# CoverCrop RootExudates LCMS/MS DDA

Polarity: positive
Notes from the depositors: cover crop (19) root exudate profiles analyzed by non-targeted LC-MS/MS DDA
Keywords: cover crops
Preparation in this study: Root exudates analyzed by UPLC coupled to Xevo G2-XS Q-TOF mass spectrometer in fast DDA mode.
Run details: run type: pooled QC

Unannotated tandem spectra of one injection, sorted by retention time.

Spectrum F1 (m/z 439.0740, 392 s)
120.0905:24 121.1013:23 123.1239:18 133.1073:24 149.0212:72 149.0331:23 151.1548:19 168.1382:31 189.0617:55 194.1630:19 207.0673:100 207.0765:47 242.1498:22 251.0911:23 255.2149:22 265.1011:85 265.1156:68 266.1166:29 268.2192:18 271.2000:30 324.1684:25 421.3500:54

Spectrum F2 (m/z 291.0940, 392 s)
105.0331:100 105.0670:3 106.0353:5 111.0458:3 119.0874:4 147.0836:4 149.0899:5 161.0974:4 173.0617:46 174.0651:7 185.0921:5 185.1055:4 203.1056:4 246.2210:31 246.2337:15 274.2263:5

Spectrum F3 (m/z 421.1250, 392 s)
127.0396:6 133.0275:7 149.0248:100 150.0262:5 171.1150:3 189.0554:59 189.0685:11 190.0599:5 191.0703:4 207.0659:51 208.0654:3 215.0933:4 247.0934:18 247.1047:11 248.1031:4 265.1117:5 277.0714:55 278.0777:9 281.2438:4 335.1180:4 339.2098:4

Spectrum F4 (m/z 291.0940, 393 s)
91.0548:6 93.0750:6 105.0344:100 109.0677:4 119.0880:6 120.0838:4 123.0829:4 123.1197:5 129.0716:5 131.0888:6 133.1109:4 143.0915:4 146.0594:4 149.0936:4 149.1007:5 149.1077:4 161.0970:5 173.0610:51 174.0649:7 185.0975:10 246.2223:77 274.2184:13

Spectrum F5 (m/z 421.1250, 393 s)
121.0289:4 127.0369:5 129.0555:8 133.0325:5 149.0234:100 157.0497:6 157.0634:4 189.0562:56 190.0584:5 191.0735:5 207.0652:65 247.0978:29 265.1071:9 277.0724:77 278.0750:8 335.1161:13 336.1177:3

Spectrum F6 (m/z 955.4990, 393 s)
163.0606:4 323.1101:5 421.3272:4 435.3291:6 437.3419:19 437.3638:5 440.3682:4 453.3370:100 454.3358:29 454.3569:6 455.3470:5 471.3414:17 471.3599:32 472.3454:13 472.3622:11 611.0231:5 611.3386:6 611.3592:15 629.3694:13 630.3571:5 647.3771:7 810.4454:5

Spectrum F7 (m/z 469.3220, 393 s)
114.0874:49 114.0958:100 115.0948:18 156.1006:11 166.1179:8 196.1778:9 207.0733:9 213.2002:14 244.1672:9 266.2082:7 267.2256:7 279.2104:15 303.0419:8 303.2352:7 334.2245:7 363.1688:7 365.0014:8 378.3119:10 397.3012:13 397.3203:19 397.3355:13 469.3281:23

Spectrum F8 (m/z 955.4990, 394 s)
241.1557:10 305.0934:9 323.0996:16 435.3239:18 435.3397:13 437.3456:79 453.3244:31 453.3410:100 454.3405:47 455.3340:9 455.3624:22 471.3534:75 473.3551:15 611.3596:10 615.3900:11 629.3604:12 630.3754:9 631.3929:19 647.4023:13 648.3916:12 746.3499:13 792.4197:14

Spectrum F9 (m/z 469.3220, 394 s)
79.0617:17 83.0924:10 114.0907:100 114.0980:72 135.0775:10 187.0104:8 201.0984:8 218.1991:10 228.1563:9 228.1665:17 232.1287:8 273.1941:9 279.2028:10 282.2574:10 327.2924:8 378.3038:9 387.2339:13 396.3261:10 397.3046:23 398.3084:18 406.2532:9 424.2218:10

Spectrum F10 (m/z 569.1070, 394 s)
207.0647:19 229.0477:100 230.0534:11 363.0699:3 395.0778:8 403.0998:8 453.1201:26 454.1307:3 479.1275:4

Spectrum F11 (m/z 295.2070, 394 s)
83.0872:5 86.0615:24 96.0493:5 113.0715:3 114.0549:100 115.0574:3 195.1526:4 196.1333:23 196.1466:4

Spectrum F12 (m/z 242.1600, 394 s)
184.1083:4 184.1200:7 185.1205:51 186.1201:5 186.1290:3 198.1290:9 199.1356:100 200.1390:12 212.1436:12 213.1525:12

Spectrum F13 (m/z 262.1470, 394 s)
86.0574:13 86.0624:12 95.0433:4 107.0508:9 130.0510:8 135.0809:100 136.0853:10 140.1435:17 140.1508:6 143.0494:4 149.0865:4 180.0793:4 180.1049:23 216.1372:3 226.0787:4 232.1125:8 233.1146:4 247.1340:6 247.1460:6

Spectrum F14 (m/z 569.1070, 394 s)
149.0261:5 207.0647:19 207.0723:9 208.0675:4 229.0473:100 230.0483:5 363.0734:3 395.0756:14 403.0981:7 403.1118:3 453.1170:27

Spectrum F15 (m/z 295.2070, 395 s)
83.0883:13 86.0599:27 96.0455:4 114.0559:100 115.0601:4 153.0085:4 161.0581:5 168.1371:4 196.1310:15 196.1403:14

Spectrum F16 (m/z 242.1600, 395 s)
148.0229:5 184.1105:4 185.1203:39 186.1269:5 198.1286:9 199.1359:100 200.1407:11 213.1514:12

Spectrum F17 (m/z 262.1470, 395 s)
86.0654:14 105.0352:7 107.0497:16 108.0548:7 111.0890:7 115.0563:7 124.9936:5 126.1006:4 135.0567:4 135.0827:100 143.0487:6 147.0431:4 163.0716:9 164.1457:4 171.1249:7 180.1024:14 219.0737:4 232.1101:10 232.1188:17 247.1339:6 248.1465:6 249.1280:4

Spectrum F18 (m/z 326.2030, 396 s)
67.0569:14 79.0579:13 93.0700:12 100.1134:35 111.0457:93 111.0775:18 111.0852:11 119.0894:36 121.1003:21 121.1067:10 131.0836:13 135.1105:11 135.1190:43 145.1024:38 147.1199:14 153.1222:14 153.1307:49 162.1294:14 163.1115:93 181.1238:100 191.1054:34 209.1167:17

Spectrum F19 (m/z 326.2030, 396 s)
93.0694:17 100.1096:32 100.1169:28 111.0452:90 111.0828:54 121.1001:38 135.1158:55 145.1013:45 153.1292:84 153.1397:24 162.1290:27 163.1103:100 163.1182:42 173.0980:29 181.1224:92 181.1310:54 191.1042:20 191.1142:35 192.1081:14 208.1341:22 209.1174:55 209.1325:19

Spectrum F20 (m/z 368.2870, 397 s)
154.1251:13 172.1337:8 254.2113:100 255.2161:12

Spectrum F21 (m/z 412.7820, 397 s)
100.1145:6 110.0636:4 114.0926:58 132.1014:4 149.0246:100 151.1330:4 161.1380:4 166.1232:8 166.1315:6 189.0535:6 196.1685:9 207.0604:17 207.0715:17 209.1658:5 226.2124:5 228.1588:5 266.2095:12 267.2184:4 284.2228:5 373.1401:6 395.3038:4 397.3028:4

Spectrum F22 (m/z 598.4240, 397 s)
265.2297:28 266.2109:84 283.2369:54 284.2198:100 285.2341:22 297.2311:18 301.2500:19 349.2108:38 364.1882:19 378.3344:29 396.3263:37 396.3391:17 397.2984:60 397.3155:68 466.3586:27 467.3447:84 545.4523:18 573.2012:21 580.4135:18 580.4298:64 580.4506:43 581.4354:20

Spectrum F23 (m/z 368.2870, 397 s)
154.1237:17 172.1350:11 254.2120:100 255.2159:11

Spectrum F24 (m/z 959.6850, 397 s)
439.3555:1 959.6758:100

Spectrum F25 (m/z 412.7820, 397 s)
100.1115:12 114.0911:57 114.0984:16 121.0264:5 121.0322:7 149.0230:100 150.0259:7 189.0586:10 196.1714:12 207.0617:29 207.0704:16 213.1956:7 226.2266:6 227.2298:6 244.1385:7 266.2191:9 294.2488:8 304.1520:6 373.1566:7 373.2031:9 379.3118:12 397.3051:6

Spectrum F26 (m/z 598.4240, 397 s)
194.1576:17 196.1698:15 243.1800:12 266.2097:47 273.0837:15 284.2240:62 321.1717:25 348.7512:19 378.3113:13 379.2952:12 396.3303:24 397.3056:100 397.3273:13 398.3043:26 448.3773:13 467.3500:23 468.3489:11 562.4528:14 580.3707:16 580.4365:58 581.4475:11 598.4177:39

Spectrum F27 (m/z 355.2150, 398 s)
100.1164:27 114.0891:54 114.0971:12 168.1402:25 196.1747:12 199.1307:12 213.1995:17 215.0704:14 229.1622:12 233.0776:14 242.2131:81 271.0604:18 273.0528:16 274.0823:29 283.0600:100 283.0728:36 284.0640:32 315.2154:15 319.1041:14 337.1000:14 337.1154:12 338.2066:12

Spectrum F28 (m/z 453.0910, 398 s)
95.0841:6 121.1006:5 123.0846:6 149.0257:65 159.1172:6 171.0079:9 191.1786:8 195.1033:6 207.0667:100 217.1647:6 229.0483:79 230.0520:9 230.0686:7 245.1851:5 247.0551:7 265.1086:10 309.7059:5 336.2379:6 354.2331:8 367.1415:5 394.2754:5 403.9120:6

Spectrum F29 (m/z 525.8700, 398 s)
114.0931:100 185.1009:17 228.1582:17 266.2132:24 268.2137:43 276.7341:17 283.2495:19 296.2484:20 303.2313:14 322.2494:14 326.2814:17 341.2363:15 341.2535:16 352.7806:14 378.3152:30 387.8122:21 397.3029:25 417.1064:17 425.8217:17 454.3457:14 509.3031:16 510.4001:37

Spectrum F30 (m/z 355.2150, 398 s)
109.1114:14 114.0861:19 114.0940:50 133.1071:10 155.1225:10 166.1211:7 168.1433:8 192.1496:9 210.2267:8 239.1788:11 242.2099:100 246.0237:10 283.0620:83 283.2325:11 284.0580:8 284.0689:14 296.1389:10 297.0836:8 337.1050:11 337.1257:19 338.1058:14 338.1188:10

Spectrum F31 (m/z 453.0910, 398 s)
121.1043:12 137.1333:11 149.0262:49 149.0329:15 171.0064:21 185.1346:16 187.0886:10 191.1784:20 203.1530:17 207.0623:42 207.0730:50 217.1591:22 221.2329:10 229.0457:100 230.0508:12 230.0653:10 243.2156:11 265.1027:23 265.1153:34 274.1109:11 284.1375:9 305.0945:11

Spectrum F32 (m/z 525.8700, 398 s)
114.0920:100 166.1288:25 215.0558:16 227.1784:17 228.1596:26 268.7129:18 276.7325:11 296.2511:30 296.7488:19 303.2437:14 305.7665:11 352.7847:14 379.3112:21 380.8107:26 387.8131:20 397.3075:44 444.1435:15 453.8521:15 466.2221:16 492.3789:14 510.3852:14 523.3900:23

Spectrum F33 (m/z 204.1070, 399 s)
77.0392:20 79.0545:40 80.0587:3 105.0342:100 106.0377:5 122.0608:50

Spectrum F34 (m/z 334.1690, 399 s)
107.0841:24 113.0305:25 119.0845:52 121.0289:45 123.0863:39 134.1034:28 140.0609:30 145.1048:27 149.0251:100 164.1198:35 165.0803:27 165.0921:51 177.0912:28 203.1118:24 216.1037:26 229.2053:39 263.8184:39 264.1048:27 275.1692:24 277.1547:27 293.1676:28 306.2003:41

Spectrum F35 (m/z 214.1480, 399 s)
83.0824:22 114.0906:13 115.0602:13 128.0657:12 129.0698:24 132.1098:29 141.0709:100 143.0813:13 153.0605:12 153.0701:26 154.0785:31 155.0853:36 159.0936:15 161.0651:12 162.0632:12 165.0789:26 169.0903:14 171.1203:13 172.0761:33 172.0837:13 185.0986:12 199.0428:12

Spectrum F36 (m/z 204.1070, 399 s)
77.0387:20 79.0549:46 83.0846:6 104.0492:3 105.0334:100 106.0404:6 122.0605:43

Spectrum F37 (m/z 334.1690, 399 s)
135.0798:22 137.0915:28 137.0996:100 141.0723:29 143.0511:28 144.1036:22 149.0288:49 164.0687:22 175.1189:26 183.1056:27 205.1390:23 217.1197:25 222.1485:23 243.1630:23 253.1133:24 253.2430:29 282.2626:32 288.2232:25 293.1429:23 299.0742:27 316.2267:24 317.2054:23

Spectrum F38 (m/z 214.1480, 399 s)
90.9075:38 91.0555:57 105.0414:55 115.0541:32 116.0674:32 128.0603:85 129.0615:60 129.0701:62 131.0873:49 131.9287:31 132.9335:38 141.0752:32 153.0634:47 153.0716:37 154.0757:67 154.0830:100 155.0735:31 155.0865:70 157.1071:46 186.0974:39 199.0421:32 199.0529:90

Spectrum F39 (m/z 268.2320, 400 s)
83.0846:4 126.1276:100 127.1311:7 184.1126:3 198.1274:4 210.1318:6 211.1327:6 212.1373:3 224.1457:5 238.1590:8 239.1633:4 253.1839:5

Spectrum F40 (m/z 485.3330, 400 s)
100.1133:16 114.0916:4 166.1213:20 184.1461:7 218.0468:4 249.1921:5 253.1422:36 254.1463:4 266.2118:100 267.2162:16 273.0771:17 283.2285:5 283.2431:20 284.2233:48 285.2374:4 301.2451:3 301.2563:14 449.3347:6 467.3535:7 467.3966:4 468.3361:6 485.3258:7

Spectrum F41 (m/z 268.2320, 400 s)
83.0859:4 126.1281:100 127.1316:7 127.1373:3 171.1059:10 184.1204:3 198.1290:11 210.1325:7 224.1422:7 224.1532:3 238.1654:6 239.1687:5 253.1862:5

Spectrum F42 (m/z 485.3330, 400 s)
121.1016:9 166.1221:21 184.1386:10 195.0649:8 216.1438:9 249.1859:13 253.1367:49 253.1521:30 254.1850:9 266.2120:100 267.2154:9 273.0719:33 273.0834:29 283.2339:33 283.2486:15 284.2141:21 284.2260:26 284.2396:17 316.2646:10 403.2645:9 450.2978:14 485.3397:26

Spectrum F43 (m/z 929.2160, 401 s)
72.0805:87 217.1224:100 493.2060:55 836.1102:40 870.8809:32 879.8643:49 880.1146:47 880.6287:40 897.1430:41 897.4100:67 897.6318:53 904.3954:42 904.6221:42 904.8735:33 904.8995:62 922.1579:54 922.6535:77

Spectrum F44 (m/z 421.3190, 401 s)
107.0878:42 114.0902:35 133.1004:31 137.1354:36 147.1184:51 149.0205:40 166.1235:42 173.1390:62 175.1584:38 187.1528:99 199.1474:36 215.1774:38 215.1856:42 227.1754:50 251.1789:34 253.2000:40 267.2132:75 365.2867:52 403.2250:44 403.3131:35 403.3365:100 404.3427:44

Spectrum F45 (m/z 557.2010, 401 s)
195.0633:18 195.0711:5 213.0681:4 213.0760:7 281.0995:71 282.1104:12 299.1105:47 300.1153:7 367.1366:100 368.1388:11 385.1453:51 386.1469:8 453.1755:54 454.1802:14 471.1860:45 472.1924:6 540.3729:4

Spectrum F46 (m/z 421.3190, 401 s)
107.0815:67 107.0904:61 135.1119:67 164.1494:55 171.1123:52 171.1208:65 173.1356:57 185.1364:80 208.0929:55 225.1786:54 227.1766:66 239.1823:68 257.1480:61 267.2117:100 267.2206:90 283.2011:63 323.1827:54 380.1807:54 403.1808:83 403.3580:53 404.3535:74 405.2771:61

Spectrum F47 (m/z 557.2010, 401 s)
195.0633:24 196.0680:6 213.0702:4 266.0647:4 281.1012:100 282.1023:7 299.1111:44 367.1382:97 368.1435:14 385.1460:56 386.1488:9 453.1782:59 454.1748:16 471.1784:31 471.1938:38 472.1901:9 514.8265:5 539.3644:4 540.3004:4

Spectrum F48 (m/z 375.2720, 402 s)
193.1344:31 194.1398:6 211.1436:34 211.1666:3 293.2236:100 294.2273:9

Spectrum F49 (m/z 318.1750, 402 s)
93.0392:6 106.0531:6 121.0296:47 122.0388:7 135.0824:61 145.0874:5 159.0802:18 161.0612:8 173.0958:19 190.1206:5 191.0716:100 191.1069:51 192.0732:21 194.0879:6 201.0967:7 210.1859:6 219.1127:7 236.1659:31 237.0844:10 237.1340:8 276.1914:8 277.1940:5

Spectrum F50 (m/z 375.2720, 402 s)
166.0247:4 193.1350:47 194.1435:7 211.1448:30 252.1851:3 258.1138:5 275.2099:3 293.2228:100 294.2246:17 357.2028:4

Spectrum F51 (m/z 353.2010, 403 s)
109.1098:9 121.1052:8 123.0464:5 126.1282:8 127.0545:7 135.1161:6 142.1619:5 149.1359:5 161.0619:8 180.1499:5 191.0711:5 221.1161:8 222.0963:7 226.1311:6 232.1493:7 251.0950:7 254.1669:7 267.0676:11 281.0745:6 313.1874:100 313.2030:30 337.1195:5

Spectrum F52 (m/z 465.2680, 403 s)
151.0483:22 152.0326:10 169.0581:21 318.2399:65 318.2562:12 319.2250:32 319.2456:10 335.1940:15 337.2303:20 337.2445:17 338.2333:7 420.2755:26 421.2688:5 448.2671:100 449.2656:13 449.2825:13

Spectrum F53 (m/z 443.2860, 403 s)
81.0692:4 83.0593:13 84.0444:16 84.0606:4 91.0537:4 95.0855:7 99.0866:5 105.0691:6 109.0995:4 117.0932:4 121.1086:5 129.0653:52 130.0510:100 146.1088:7 147.0743:19 147.0859:11 148.0820:4 261.2176:8 262.2356:6 269.0393:4 279.2322:15 426.3100:7

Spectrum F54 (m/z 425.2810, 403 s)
59.0506:38 93.0678:19 100.1129:18 114.0902:100 114.0999:24 117.0917:45 119.0843:20 123.0807:18 123.1221:19 129.0698:26 130.0507:56 164.0872:19 196.1660:24 267.0753:31 276.7390:34 279.2325:20 287.2112:21 296.2612:19 309.2597:18 333.2887:18 408.2288:27 425.2791:39

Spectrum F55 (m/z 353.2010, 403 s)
91.0528:12 99.0478:9 105.0745:12 125.0941:9 146.0812:9 154.0625:9 165.0934:19 175.0483:14 206.1170:10 212.1573:13 215.1900:10 221.0936:16 225.1172:11 242.1164:10 265.0410:10 266.1354:10 266.1447:10 291.2527:10 293.0388:16 297.0474:13 313.1885:100 335.2157:26

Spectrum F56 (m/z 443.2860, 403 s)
83.0640:7 84.0464:25 101.1042:7 102.0582:10 121.1033:7 129.0638:30 129.0729:8 130.0506:100 135.0790:8 139.1181:9 147.0751:43 147.1165:7 147.1267:7 163.1562:9 176.1489:6 177.1332:9 228.1374:7 243.2079:6 243.2174:8 279.2335:18 296.2573:10 316.1348:6

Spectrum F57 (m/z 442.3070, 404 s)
59.0478:37 98.1024:8 99.0454:7 107.0869:10 112.1097:8 115.0793:9 117.0730:8 117.0935:100 118.0945:8 130.0549:8 147.1104:7 157.1233:8 175.1344:16 254.2091:9 268.0245:8 274.1082:7 274.2218:9 299.1053:8 300.0940:7 424.2170:8 424.3155:12 442.3060:10

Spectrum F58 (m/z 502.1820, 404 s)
114.0962:3 139.1359:4 155.1378:4 183.1504:6 201.1478:4 207.0708:4 258.1626:4 260.1793:3 331.1158:77 349.2712:4 362.6636:4 371.1444:3 403.0992:100 404.0989:12 404.1250:6 429.3428:5 444.1765:3 484.2122:3

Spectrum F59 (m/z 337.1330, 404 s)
121.0627:37 125.0586:51 126.0589:57 130.9656:43 135.1277:37 151.0463:47 153.0605:48 161.0503:63 196.1390:37 207.0992:73 208.1377:58 221.0861:100 233.1562:50 235.0988:43 238.1394:52 238.1501:50 249.1423:39 291.1176:39 294.1190:50 295.2422:54 319.1158:43 319.2390:61

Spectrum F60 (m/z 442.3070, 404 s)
59.0494:13 84.0879:8 85.0428:8 88.0380:9 101.0945:8 115.0733:14 115.0822:8 117.0915:100 129.0665:8 133.0898:13 133.1012:9 147.0874:15 147.1171:20 175.1348:10 175.1404:21 181.1359:14 219.1495:9 251.1868:8 255.1448:10 385.1408:12 425.2611:17 442.3089:14

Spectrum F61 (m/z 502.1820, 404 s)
83.0484:4 133.1084:4 163.0774:3 220.1026:4 220.1879:4 235.1716:4 238.1622:5 268.2134:3 279.1720:4 305.1057:5 319.1682:3 331.1138:46 332.1250:3 336.1886:4 345.0711:5 360.2299:4 403.1000:100 404.1046:26 404.2057:4 444.1664:10 461.7217:5 485.2482:5

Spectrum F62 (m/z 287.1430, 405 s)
91.0590:32 95.0206:12 107.0849:16 109.1058:17 131.0832:13 133.0996:16 135.0850:19 147.1257:12 176.1475:14 180.1376:18 188.0965:28 189.1573:14 191.0117:16 191.0898:13 205.0947:100 206.0898:15 206.1030:13 206.1868:68 206.2030:14 247.1879:15 251.1954:33 269.0502:14

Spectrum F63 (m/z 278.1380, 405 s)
93.0699:3 150.0922:70 151.0967:4 173.0505:5 178.0931:5 201.0471:100 218.1537:3 232.1659:6 260.1608:4
